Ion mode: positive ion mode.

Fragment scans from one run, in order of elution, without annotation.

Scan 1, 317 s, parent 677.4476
83.054,4
121.099,5
127.119,3
167.099,4
169.121,3
171.131,3
172.089,4
184.075,5
227.169,3
245.141,3
259.168,4
291.122,3
345.149,5
357.143,4
392.193,5
392.247,4
411.234,5
471.206,4
477.241,4
571.313,4
609.351,3
657.350,4
674.051,3
674.359,6
674.502,3
675.358,11
675.406,5
677.447,100

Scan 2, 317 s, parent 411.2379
107.084,10
119.091,8
125.095,11
130.053,6
131.083,8
133.102,15
135.102,7
161.132,19
167.002,7
169.062,6
170.055,6
181.121,8
196.143,7
211.097,17
221.131,9
258.132,6
270.154,7
287.055,6
305.070,8
369.139,19
375.258,6
378.146,8
379.235,7
387.144,8
405.151,9
409.215,10
409.253,13
411.235,100

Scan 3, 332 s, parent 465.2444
109.064,6
127.078,6
170.105,8
187.149,7
188.146,6
189.130,6
211.178,6
231.209,6
267.175,7
275.265,6
289.181,5
323.309,5
345.268,5
351.195,8
385.290,100
386.294,24
401.167,6
409.278,9
419.188,7
440.151,6
441.155,11
442.174,8
445.295,6
451.682,6
458.160,6
462.323,5
463.302,9
465.250,16

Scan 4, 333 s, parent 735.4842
141.090,3
143.100,3
153.093,3
158.077,4
163.149,3
165.086,3
213.112,3
245.122,3
283.152,4
285.024,3
333.200,3
341.266,6
350.187,3
353.223,3
383.155,6
385.294,3
401.181,4
407.182,4
421.231,5
462.298,3
647.363,3
649.331,3
717.460,7
732.409,3
732.524,3
733.368,4
733.411,4
735.489,100

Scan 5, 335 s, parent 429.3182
100.038,6
110.056,7
115.075,7
123.081,8
127.112,6
149.139,7
160.083,7
165.132,8
173.136,6
179.086,6
191.171,6
203.133,7
213.161,13
221.153,11
223.160,6
231.212,7
236.214,8
241.158,9
255.213,7
267.131,6
335.700,8
338.680,8
389.736,9
409.267,9
411.217,6
427.302,10
427.344,6
429.321,100

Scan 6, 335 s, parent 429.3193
83.080,8
95.085,7
97.070,10
97.095,7
109.100,7
111.083,8
147.108,10
149.134,7
161.097,8
173.114,6
175.109,8
175.135,10
183.101,7
189.129,8
211.173,9
233.165,10
237.214,7
259.159,6
265.221,6
282.248,9
357.203,7
370.313,6
410.314,6
411.297,7
415.167,6
416.259,8
426.225,11
429.318,100

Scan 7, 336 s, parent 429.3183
83.050,9
83.085,12
85.064,9
89.033,10
101.058,8
105.068,20
117.093,27
132.094,10
143.088,10
147.110,9
151.113,15
157.100,16
169.087,11
175.132,27
217.118,10
233.170,18
237.185,10
247.238,11
249.179,10
383.341,11
392.676,9
395.294,11
409.302,9
411.309,12
418.696,9
427.289,11
427.344,17
429.315,100

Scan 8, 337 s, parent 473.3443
92.060,6
117.073,6
133.094,7
135.116,11
146.105,6
151.076,6
153.108,7
161.117,9
163.112,7
175.129,10
187.138,6
195.095,6
203.167,7
211.138,8
233.179,7
245.134,7
247.082,7
249.201,7
341.229,10
407.301,8
453.299,11
453.332,15
453.472,7
455.252,7
455.353,10
464.330,7
471.339,14
473.339,100

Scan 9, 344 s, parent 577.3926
155.106,1
165.133,1
177.110,1
227.130,1
238.149,1
239.088,1
249.154,1
251.171,1
275.127,2
301.216,1
301.274,1
313.244,1
327.215,1
361.195,1
387.246,1
398.285,1
399.282,1
415.238,1
455.329,2
456.343,1
495.393,2
496.397,1
559.352,1
573.839,1
575.286,18
575.378,1
575.439,1
577.392,100

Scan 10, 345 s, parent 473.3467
83.088,8
109.062,4
133.100,7
169.100,6
172.108,5
175.135,5
215.146,5
223.985,5
239.151,5
253.210,4
268.207,5
269.211,5
287.240,8
293.218,6
299.188,4
299.235,4
319.165,5
379.270,5
401.240,4
435.327,6
439.334,4
454.356,8
457.319,5
459.355,5
471.182,4
471.345,54
471.801,4
473.343,100

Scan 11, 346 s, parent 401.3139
93.071,18
111.119,33
113.093,29
119.084,18
121.058,17
127.110,37
145.102,31
147.115,38
149.125,20
151.166,24
169.101,17
175.109,54
219.169,18
241.177,24
242.111,17
282.273,23
295.206,18
296.176,22
321.102,21
342.247,18
363.287,22
365.079,17
365.284,32
383.298,100
385.312,29
390.110,23
399.259,20
399.323,53

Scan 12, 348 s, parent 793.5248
89.056,4
107.084,3
137.102,3
155.111,3
171.113,2
177.105,3
181.082,2
185.082,3
205.122,2
219.126,2
227.126,3
229.153,2
233.147,3
275.194,4
291.149,2
441.239,4
453.277,3
463.291,3
615.910,3
675.456,3
675.485,3
693.476,36
694.477,11
790.407,4
791.390,5
791.461,7
791.502,7
793.529,100

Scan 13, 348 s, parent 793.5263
113.054,2
117.089,4
117.105,2
125.095,3
211.125,3
227.128,6
306.182,2
317.212,2
333.206,2
380.188,2
416.292,3
453.212,3
453.304,3
464.748,3
564.301,2
675.467,3
693.476,15
694.475,7
695.492,3
715.521,3
735.513,2
789.583,3
790.399,2
790.558,3
791.020,4
791.381,3
791.467,7
793.528,100

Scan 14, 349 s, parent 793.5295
120.044,2
123.078,3
154.084,2
209.123,3
237.155,2
251.170,3
294.227,2
355.224,2
379.157,2
405.294,3
467.343,2
504.327,2
511.299,2
613.835,2
675.465,3
693.469,8
694.505,3
695.469,3
726.364,2
779.442,3
786.758,2
790.429,3
790.463,3
790.569,3
791.412,3
791.494,3
791.523,3
793.529,100

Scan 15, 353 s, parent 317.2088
89.062,6
95.080,6
96.097,7
107.085,6
123.118,5
133.085,5
141.088,14
149.056,11
151.096,7
151.117,10
153.124,5
161.063,5
179.181,6
182.156,5
187.076,6
188.048,6
211.207,6
239.241,7
240.137,5
255.192,6
269.234,5
274.177,5
275.148,8
282.250,8
298.270,5
298.311,5
315.192,10
317.207,100

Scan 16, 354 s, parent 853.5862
95.083,1
129.084,1
151.115,2
153.091,1
169.056,1
205.119,1
210.186,1
211.109,1
228.128,1
238.059,1
245.147,1
290.101,1
433.195,1
465.296,1
507.306,1
511.320,1
519.105,1
527.279,1
543.674,1
705.029,1
779.565,1
808.000,1
850.595,1
850.636,1
851.433,1
851.476,2
851.570,1
853.587,100

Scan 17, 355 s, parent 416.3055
85.108,11
108.086,43
115.076,9
117.091,100
118.095,18
121.075,11
133.088,23
137.106,19
146.108,17
147.072,10
149.093,8
155.104,12
166.124,10
175.132,96
176.139,12
204.154,9
224.168,10
233.174,29
233.197,11
240.988,10
243.187,9
249.182,10
289.216,14
291.223,28
341.231,13
347.187,10
364.301,9
369.188,9

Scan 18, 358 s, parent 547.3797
85.101,4
89.062,4
106.048,6
125.095,5
127.111,5
131.095,4
133.088,5
141.162,6
171.101,4
213.113,15
227.126,8
240.138,4
279.154,3
291.160,3
345.205,4
357.226,8
358.224,3
371.224,3
371.249,4
383.207,7
384.206,5
388.304,23
401.219,14
402.221,5
527.327,15
545.341,7
545.396,6
547.383,100

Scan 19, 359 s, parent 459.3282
81.067,3
127.076,2
133.092,3
135.119,3
147.110,2
149.093,2
153.089,11
155.099,4
177.113,3
247.171,2
377.325,2
396.174,3
397.163,4
415.179,13
415.358,16
425.346,4
433.193,6
438.203,4
439.350,2
441.337,4
442.342,2
443.348,9
444.355,2
451.205,3
457.282,2
457.330,6
457.364,10
459.330,100

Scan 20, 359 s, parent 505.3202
85.102,6
89.059,9
124.081,4
133.086,9
141.168,2
155.102,3
177.112,13
188.102,3
210.117,2
221.138,4
222.974,4
231.118,3
379.162,3
395.235,3
397.165,5
398.176,4
415.183,14
416.189,3
420.195,2
433.193,8
435.194,2
438.198,4
452.205,2
456.205,3
502.305,6
502.820,6
503.355,100
505.316,89

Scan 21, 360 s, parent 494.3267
83.086,30
85.101,36
89.061,68
123.042,19
133.082,54
141.163,42
144.080,30
151.072,18
153.051,13
166.088,27
177.112,73
184.073,100
210.118,28
221.132,16
221.165,24
223.133,16
232.129,15
243.171,23
265.186,14
395.233,38
396.231,14
424.247,14
433.250,15
440.378,17
475.301,20
481.385,14
491.271,22
494.326,18

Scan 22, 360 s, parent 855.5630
89.059,1
133.082,1
251.090,1
685.457,1
834.572,1
851.576,3
851.610,5
852.442,1
852.505,1
852.617,3
853.218,1
853.501,1
853.584,13
855.564,100

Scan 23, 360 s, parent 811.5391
89.062,1
111.074,1
133.085,1
275.188,1
807.443,1
807.492,1
807.589,3
807.653,1
808.583,3
809.450,2
809.519,2
809.604,1
811.538,100

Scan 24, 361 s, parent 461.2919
85.102,5
89.058,8
133.087,3
141.063,2
153.090,4
155.100,3
177.109,3
187.147,2
188.104,4
199.127,3
211.052,2
258.994,3
298.684,2
379.156,2
395.171,2
397.163,3
415.179,5
415.354,2
416.358,2
433.196,7
440.368,2
441.347,2
443.358,3
458.283,5
458.380,3
458.784,4
459.329,100
461.291,71

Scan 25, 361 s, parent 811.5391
231.121,1
313.282,1
321.238,1
469.350,1
807.588,4
808.420,1
808.464,1
808.579,3
809.439,1
809.516,1
809.575,1
811.538,100

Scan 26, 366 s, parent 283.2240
81.070,4
91.060,5
97.065,4
97.103,3
98.100,5
108.096,4
109.101,4
111.118,3
143.099,4
150.135,5
153.022,4
155.075,5
155.149,6
176.069,5
179.147,4
193.003,3
195.114,5
203.083,4
219.207,3
230.122,3
245.064,4
248.259,5
254.115,4
264.241,3
270.145,4
281.214,4
281.281,3
283.223,100

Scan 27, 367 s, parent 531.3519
83.051,2
125.099,3
129.075,2
171.031,2
171.102,3
175.075,2
175.134,3
189.109,4
199.124,2
201.146,4
227.127,9
305.215,2
306.193,2
343.248,6
345.225,2
369.233,7
371.243,7
372.251,5
387.199,2
387.240,8
388.236,2
415.287,2
511.367,2
513.339,9
514.342,3
529.339,5
529.822,2
531.352,100

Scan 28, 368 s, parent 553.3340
89.068,3
106.052,3
107.086,5
125.095,8
133.090,5
153.133,3
177.115,5
191.044,2
215.104,2
227.130,4
227.202,21
259.892,3
277.248,2
295.186,3
309.277,3
343.249,2
365.232,5
371.223,3
389.303,2
393.226,3
409.219,2
411.247,2
535.396,3
537.333,2
551.270,4
551.337,16
551.829,4
553.335,100

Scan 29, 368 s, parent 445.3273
85.101,2
89.057,2
108.089,6
117.091,29
133.101,2
135.120,2
142.087,2
146.109,2
159.132,5
162.097,2
173.118,2
175.131,9
176.137,2
179.103,3
187.157,2
191.111,2
204.154,3
215.116,2
215.138,3
233.092,2
233.171,7
236.151,2
287.195,2
349.272,2
369.297,4
409.307,2
427.316,5
443.298,100

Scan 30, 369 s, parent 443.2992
99.079,2
108.084,5
117.092,16
137.109,7
145.103,5
146.111,7
166.128,2
175.134,6
185.139,4
204.154,6
212.118,3
219.181,3
233.175,3
255.122,2
271.168,2
285.201,3
347.322,2
367.271,3
389.313,4
393.341,3
395.299,4
409.324,2
425.350,3
427.320,4
441.261,7
441.339,5
441.362,8
443.297,100

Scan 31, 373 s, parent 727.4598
137.097,1
145.107,1
181.123,1
183.132,1
184.074,1
199.094,1
221.150,1
227.124,2
229.103,1
271.129,1
271.160,1
306.127,1
348.334,1
369.175,1
391.192,1
401.192,1
427.213,2
428.317,1
433.256,1
435.234,2
641.352,3
642.347,1
723.493,1
723.950,1
724.483,2
725.427,2
725.517,1
727.460,100

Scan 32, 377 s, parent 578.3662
85.099,1
89.060,3
102.069,1
113.133,2
127.147,1
133.085,5
144.076,3
155.097,2
177.110,4
188.104,2
199.125,2
210.118,3
221.136,2
254.143,3
265.168,2
276.163,1
294.214,1
333.204,1
501.385,5
502.379,1
567.373,4
567.883,3
568.378,1
575.365,7
575.489,1
575.877,8
576.387,5
578.364,100

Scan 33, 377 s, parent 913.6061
89.060,1
142.170,1
161.126,1
187.064,1
199.212,1
211.117,1
238.094,1
311.133,1
344.142,1
369.304,1
419.271,1
420.281,1
427.312,1
466.214,1
467.342,1
472.230,1
514.357,1
515.252,1
549.332,1
559.293,2
618.985,1
852.879,1
909.542,1
909.614,14
910.483,1
910.623,8
911.623,9
913.606,100

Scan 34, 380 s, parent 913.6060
89.059,1
909.622,5
910.618,4
911.621,2
913.606,100

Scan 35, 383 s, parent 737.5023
734.554,1
737.502,100

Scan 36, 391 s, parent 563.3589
85.104,3
87.047,2
89.061,1
117.092,3
125.098,1
133.083,3
134.087,2
141.165,2
177.116,4
199.204,2
200.213,1
209.075,2
265.140,1
265.165,2
267.267,1
282.277,1
288.207,1
301.219,2
321.237,2
389.296,1
431.260,2
547.318,2
552.362,1
559.013,2
560.350,8
560.868,1
561.397,100
563.357,75

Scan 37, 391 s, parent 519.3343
87.044,2
89.058,4
95.084,2
99.120,1
131.070,3
133.088,6
134.082,2
141.162,7
145.095,1
146.092,1
156.152,1
177.112,2
184.072,3
199.127,2
223.103,1
233.140,1
277.210,2
340.219,1
351.692,2
417.224,2
463.824,1
498.382,1
499.375,2
501.311,2
516.326,5
516.828,2
517.369,100
519.333,97

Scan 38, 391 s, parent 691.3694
171.115,2
184.064,2
199.124,2
215.181,2
229.153,2
259.177,4
276.146,2
283.114,2
297.242,4
301.270,2
349.184,2
391.236,2
400.181,2
415.238,2
479.265,2
571.416,7
572.420,2
587.416,3
590.433,3
611.472,3
612.483,3
654.445,2
688.519,2
688.889,6
689.375,3
689.444,4
689.539,2
691.366,100

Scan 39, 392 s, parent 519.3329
85.100,5
89.061,6
99.042,1
99.114,1
117.090,4
131.072,1
133.081,3
136.122,1
141.164,5
144.077,1
171.099,1
177.112,3
183.105,1
188.103,1
199.210,1
221.135,1
265.165,1
276.169,1
351.207,1
363.312,1
457.333,1
479.345,2
516.322,4
516.364,2
516.826,6
517.249,1
517.370,54
519.332,100

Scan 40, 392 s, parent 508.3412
85.102,100
89.060,49
97.101,13
99.078,17
99.119,22
115.074,21
117.088,25
123.119,15
131.108,17
133.085,79
134.088,20
141.166,38
163.060,13
168.114,13
175.135,31
199.108,13
207.124,17
235.183,17
279.199,20
313.239,13
331.210,13
337.274,16
375.228,25
425.323,15
491.376,14
492.340,13
505.338,29
506.350,24

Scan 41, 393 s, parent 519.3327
85.103,3
89.060,6
99.117,2
100.125,2
117.095,2
125.100,3
134.092,2
141.163,2
144.080,2
155.102,5
165.127,2
175.090,2
177.113,3
179.082,2
184.074,3
188.076,3
221.141,3
223.160,2
232.137,2
243.153,2
319.223,2
436.292,2
479.309,3
481.363,3
516.339,7
516.813,4
517.370,100
519.334,92

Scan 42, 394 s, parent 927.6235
115.074,1
117.099,1
195.145,1
209.123,1
229.167,1
257.224,1
321.238,1
418.330,1
421.332,1
429.365,1
440.315,1
483.320,1
485.327,1
486.343,1
507.306,2
631.416,4
632.430,1
653.450,1
654.440,1
923.032,1
923.623,2
923.667,2
924.573,2
924.628,4
924.695,2
925.548,2
925.618,3
927.622,100

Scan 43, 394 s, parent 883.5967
85.091,1
133.085,1
483.308,1
513.361,1
879.552,1
879.638,4
880.483,1
880.596,3
881.608,3
883.595,100

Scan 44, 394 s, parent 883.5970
105.071,1
341.316,1
879.589,3
879.633,2
880.598,1
880.635,1
881.612,4
883.597,100

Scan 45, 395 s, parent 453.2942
85.103,3
89.062,3
97.102,2
99.119,4
117.091,3
125.100,2
133.084,5
139.078,1
149.121,2
169.098,2
177.111,5
179.140,2
244.143,1
253.111,1
265.166,3
275.159,2
299.207,2
354.255,1
415.333,1
431.241,1
439.310,3
450.288,3
450.784,7
451.260,2
451.299,6
451.336,1
451.366,1
453.293,100

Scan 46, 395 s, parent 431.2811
85.101,4
87.046,2
89.058,5
97.107,2
109.063,2
133.088,3
149.133,2
175.110,2
177.112,4
185.130,2
187.150,2
215.145,2
229.158,2
258.190,2
271.207,2
310.300,2
329.190,2
393.347,3
394.349,2
411.319,2
411.359,4
412.372,3
428.269,5
428.783,4
429.272,8
429.320,50
429.366,5
431.280,100

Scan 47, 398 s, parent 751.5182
184.073,1
293.207,1
437.240,1
747.438,1
747.538,1
748.426,1
748.521,1
748.568,1
749.355,1
749.448,2
749.524,1
751.517,100

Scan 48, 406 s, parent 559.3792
85.100,6
89.057,1
99.112,3
117.088,2
123.107,2
133.087,3
141.158,2
146.091,2
149.129,1
175.135,2
217.111,2
229.082,1
229.197,1
233.061,1
235.122,1
273.258,1
308.221,2
352.244,1
368.221,2
393.673,1
401.253,2
431.297,2
500.428,1
517.768,1
538.410,2
557.339,2
557.378,3
559.380,100

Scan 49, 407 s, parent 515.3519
81.031,8
89.058,2
115.074,4
117.089,6
133.081,2
141.161,7
156.095,8
177.114,3
185.116,12
186.124,3
188.102,4
197.149,2
214.145,2
227.125,2
232.129,2
289.198,2
373.249,2
385.221,2
387.235,5
399.230,2
437.285,2
445.283,2
495.385,2
503.308,2
512.337,2
513.304,3
513.354,8
515.356,100

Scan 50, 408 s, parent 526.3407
81.068,2
85.094,3
87.045,3
89.062,3
108.085,2
117.091,4
133.084,4
142.167,2
177.113,3
191.180,3
199.201,3
235.133,2
254.153,2
276.158,2
319.149,2
323.254,2
341.301,2
351.218,2
369.208,2
467.293,2
483.326,2
483.365,2
509.398,3
523.338,7
523.418,2
524.342,46
524.563,2
526.340,100

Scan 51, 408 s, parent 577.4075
87.043,1
108.085,2
117.090,2
137.106,3
147.119,2
166.129,2
175.133,2
177.115,2
177.162,1
186.124,1
291.233,1
397.346,100
397.410,1
398.349,30
399.356,4
415.357,9
416.359,2
574.363,1
574.394,2
574.434,2
575.405,8
577.401,16
